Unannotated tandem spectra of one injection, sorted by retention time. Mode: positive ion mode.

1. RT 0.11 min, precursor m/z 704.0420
strong (>30%): 644.0110
medium (5-30%): 602.0195 645.0168 685.9837

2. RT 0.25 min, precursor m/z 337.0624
strong (>30%): 132.0034 203.0780 204.0248 279.0572 337.0620
medium (5-30%): 138.0527 146.0189 160.0348 164.0299 175.0456 178.0091 182.0437 189.0606 205.0276 217.0564 221.0520 221.0887 233.0519 235.0650 247.0685 261.0493 280.0606
weak (<5%): 96.9227 134.0182 162.0520 190.0096 203.0424 253.0385

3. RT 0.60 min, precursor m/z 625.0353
strong (>30%): 622.0286
medium (5-30%): 540.0065 623.0317
weak (<5%): 477.9890 558.0164

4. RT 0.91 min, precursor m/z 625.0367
strong (>30%): 622.0289
medium (5-30%): 540.0071 623.0316
weak (<5%): 477.9903 558.0177

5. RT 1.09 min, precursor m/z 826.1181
strong (>30%): 188.0714 622.0287
medium (5-30%): 189.0766 205.0978 623.0302

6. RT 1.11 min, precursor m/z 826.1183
strong (>30%): 188.0712 622.0289
medium (5-30%): 205.0968 623.0326
weak (<5%): 189.0739

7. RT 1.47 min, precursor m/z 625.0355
strong (>30%): 622.0289
medium (5-30%): 540.0072 623.0315
weak (<5%): 477.9906 558.0187

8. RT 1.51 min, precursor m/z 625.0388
strong (>30%): 622.0289
medium (5-30%): 540.0061 623.0316
weak (<5%): 477.9900 558.0170

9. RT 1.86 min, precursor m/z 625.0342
strong (>30%): 622.0291
medium (5-30%): 540.0064 623.0318
weak (<5%): 477.9893 558.0161

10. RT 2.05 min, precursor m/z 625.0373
strong (>30%): 622.0291
medium (5-30%): 540.0069 623.0319
weak (<5%): 477.9896 558.0170

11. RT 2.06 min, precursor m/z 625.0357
strong (>30%): 622.0286
medium (5-30%): 477.9892 540.0069 623.0315
weak (<5%): 558.0167

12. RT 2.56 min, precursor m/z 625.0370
strong (>30%): 622.0286
medium (5-30%): 540.0067 623.0321
weak (<5%): 477.9890 558.0171

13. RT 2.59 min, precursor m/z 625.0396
strong (>30%): 622.0289
medium (5-30%): 540.0065 623.0318
weak (<5%): 477.9895 558.0172

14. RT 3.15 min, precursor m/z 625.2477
strong (>30%): 622.0286
medium (5-30%): 477.9890 540.0061 623.0313
weak (<5%): 558.0168

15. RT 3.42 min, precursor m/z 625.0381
strong (>30%): 622.0288
medium (5-30%): 540.0062 623.0314
weak (<5%): 477.9906 558.0187

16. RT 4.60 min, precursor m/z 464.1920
strong (>30%): 203.0712 288.1598
medium (5-30%): 137.0600 171.0422 204.0748 252.9612 289.1605 289.2180

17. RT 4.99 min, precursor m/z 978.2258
strong (>30%): 357.2034 644.0107
medium (5-30%): 358.2084 645.0150
weak (<5%): 375.2178

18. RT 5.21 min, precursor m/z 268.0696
strong (>30%): 127.0352
medium (5-30%): 128.0382
weak (<5%): 237.0591 255.0288

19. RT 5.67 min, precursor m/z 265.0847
strong (>30%): 167.0856
medium (5-30%): 152.0623 165.0702 166.0774 168.0891

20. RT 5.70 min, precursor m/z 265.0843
strong (>30%): 167.0859
medium (5-30%): 152.0625 165.0690 166.0758 168.0894
weak (<5%): 153.0642

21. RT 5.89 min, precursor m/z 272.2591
strong (>30%): 254.2492
medium (5-30%): 86.0594 88.0743 100.0763 255.2528 272.2585
weak (<5%): 212.2378 256.2650

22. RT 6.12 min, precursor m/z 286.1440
strong (>30%): 135.0457 201.0560
medium (5-30%): 115.0532 136.0451 143.0475 151.1003 159.0429 171.0436 173.0608 202.0596 286.1448
weak (<5%): 172.0485

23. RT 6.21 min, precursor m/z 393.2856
strong (>30%): 376.2617 377.2663
medium (5-30%): 133.1032 145.1043 149.0246 161.1368 199.1483 201.1731 209.1283 213.1658 218.1298 237.1611 292.2064 293.1848 302.1893 309.2572 379.3109
weak (<5%): 159.1194 173.0974 269.9220

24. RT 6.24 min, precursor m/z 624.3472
strong (>30%): 622.0290
medium (5-30%): 255.2114 477.9897 540.0060
weak (<5%): 393.9702 475.9939 558.0169

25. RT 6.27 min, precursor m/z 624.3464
strong (>30%): 622.0288
medium (5-30%): 540.0059
weak (<5%): 393.9715 475.9937 477.9905 558.0169

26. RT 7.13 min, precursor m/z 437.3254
strong (>30%): 266.2843
medium (5-30%): 155.0102 267.2883 284.2960 285.3013 364.2602 420.2884
weak (<5%): 98.9867 131.0819 135.1172 268.2922

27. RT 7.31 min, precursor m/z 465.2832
strong (>30%): 465.2812
medium (5-30%): 292.2988 293.3055 310.3080
weak (<5%): 69.0690 105.0672 119.0841 131.0872 133.1034 137.1336 155.0102 161.0967 171.1182 185.1313 203.1796 269.2280 287.2372 309.2976 351.2256 361.2034 379.2143

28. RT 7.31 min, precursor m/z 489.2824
strong (>30%): 489.2823
weak (<5%): 119.0839 147.1165 149.1305 161.1353 311.2393

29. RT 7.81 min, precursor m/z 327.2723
strong (>30%): 186.2215
medium (5-30%): 77.0061 184.2070 187.2264 327.2747

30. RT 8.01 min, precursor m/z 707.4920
strong (>30%): 707.4913
weak (<5%): 395.2032 644.0187

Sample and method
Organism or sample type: Homo sapiens
Acquired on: maXis
Study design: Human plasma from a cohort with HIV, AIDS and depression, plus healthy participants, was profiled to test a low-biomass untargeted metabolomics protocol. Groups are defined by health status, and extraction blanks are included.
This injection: material: blood plasma; method: C18 reverse phase, positive ESI, Bruker maXis Impact HD; clinical group: AIDS; extract: ethanol-water (9:1)
Project: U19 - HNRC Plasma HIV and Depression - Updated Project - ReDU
